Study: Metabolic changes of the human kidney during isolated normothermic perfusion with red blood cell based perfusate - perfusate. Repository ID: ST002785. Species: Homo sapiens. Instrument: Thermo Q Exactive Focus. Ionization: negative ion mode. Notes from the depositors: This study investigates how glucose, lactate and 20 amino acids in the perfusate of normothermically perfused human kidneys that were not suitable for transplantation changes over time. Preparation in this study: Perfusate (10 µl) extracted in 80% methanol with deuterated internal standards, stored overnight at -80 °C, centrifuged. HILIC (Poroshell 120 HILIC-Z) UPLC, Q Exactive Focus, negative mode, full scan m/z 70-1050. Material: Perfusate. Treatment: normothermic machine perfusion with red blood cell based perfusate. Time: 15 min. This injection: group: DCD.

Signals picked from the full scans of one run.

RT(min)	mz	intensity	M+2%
5.73	237.005	5.7e4	-
5.74	89.046	1.7e5	-
5.74	89.042	5.7e4	-
5.75	89.006	4.8e4	-
5.75	92.034	4.0e4	-
5.75	488.123	3.1e4	-
5.75	105.019	4.7e4	-
5.76	204.965	3.2e4	-
5.76	89.043	4.3e4	-
5.78	191.858	4.0e4	-
5.79	89.001	1.8e5	-
5.79	163.008	5.0e4	-
5.79	186.971	3.2e4	-
5.80	89.047	2.5e5	-
5.80	157.011	9.0e4	-
5.80	151.042	4.8e4	-
5.82	374.066	1.5e5	-
5.82	92.034	5.1e4	-
5.82	192.078	4.7e4	-
5.82	454.128	4.6e4	-
5.83	89.047	2.3e5	-
5.84	89.002	2.2e5	-
5.84	188.048	5.1e4	-
5.84	89.006	4.8e4	-
5.84	118.927	4.5e4	-
5.87	89.047	8.7e4	-
5.88	248.080	3.3e4	-
5.90	92.034	5.0e4	-
5.90	186.975	3.2e4	-
5.91	89.001	1.5e5	-
5.92	160.954	8.4e4	-
5.94	89.046	1.9e5	-
5.99	311.070	3.0e5	6
5.99	151.042	4.3e4	-
5.99	140.009	3.2e4	-
5.99	285.270	3.1e4	-
5.99	223.054	2.0e5	-
5.99	89.001	7.4e4	-
5.99	400.073	6.1e4	-
6.01	89.046	1.7e5	-
6.01	89.003	5.5e4	-
6.03	182.028	1.3e5	-
6.03	427.093	1.1e5	-
6.03	129.017	8.9e4	-
6.07	320.107	7.6e4	-
6.08	133.031	1.7e5	-
6.08	206.028	3.6e4	-
6.08	92.034	4.3e4	-
6.09	89.047	1.3e5	-
6.11	183.004	1.1e5	-
6.12	278.076	5.3e4	-
6.12	449.075	5.0e4	-
6.12	422.055	3.3e4	-
6.14	89.047	1.6e5	-
6.14	89.001	1.0e5	-
6.16	138.019	1.0e5	-
6.16	89.003	6.0e4	-
6.17	132.012	5.7e4	-
6.19	89.047	1.2e5	-
6.20	221.104	2.0e5	-
6.20	366.092	3.3e4	-
6.25	89.001	1.1e5	-
6.32	327.102	4.2e4	-
6.33	228.205	3.9e4	-
6.34	200.061	3.4e4	-
6.35	89.002	1.2e5	-
6.35	195.048	3.7e4	-
6.36	326.099	2.5e5	-
6.36	363.028	4.4e4	-
6.37	157.872	3.2e4	-
6.37	145.062	4.0e4	-
6.39	348.081	3.3e4	-
6.41	299.080	5.3e4	-
6.41	89.047	1.0e5	-
6.42	111.020	1.0e5	-
6.43	89.001	8.7e4	-
6.50	287.052	5.9e4	-
6.52	89.047	9.2e4	-
6.52	155.874	5.4e4	-
6.54	123.056	2.0e5	-
6.57	89.002	7.6e4	-
6.58	201.057	1.2e5	-
6.60	89.047	7.6e4	-
6.62	171.947	4.0e4	-
6.71	89.001	7.0e4	-
6.71	176.983	3.6e4	-
6.73	104.043	3.7e4	-
6.78	218.876	5.6e4	-
6.79	161.935	4.6e4	-
6.79	191.858	4.3e4	-
6.79	238.913	4.0e4	-
6.81	216.880	1.1e5	-
6.82	245.894	1.4e5	-
6.90	89.047	5.0e4	-
7.02	186.041	3.4e4	-
7.04	147.004	4.3e4	-
7.05	89.046	5.1e4	-
7.11	350.109	3.7e4	-
7.11	171.049	3.7e4	-
7.12	89.002	4.6e4	-
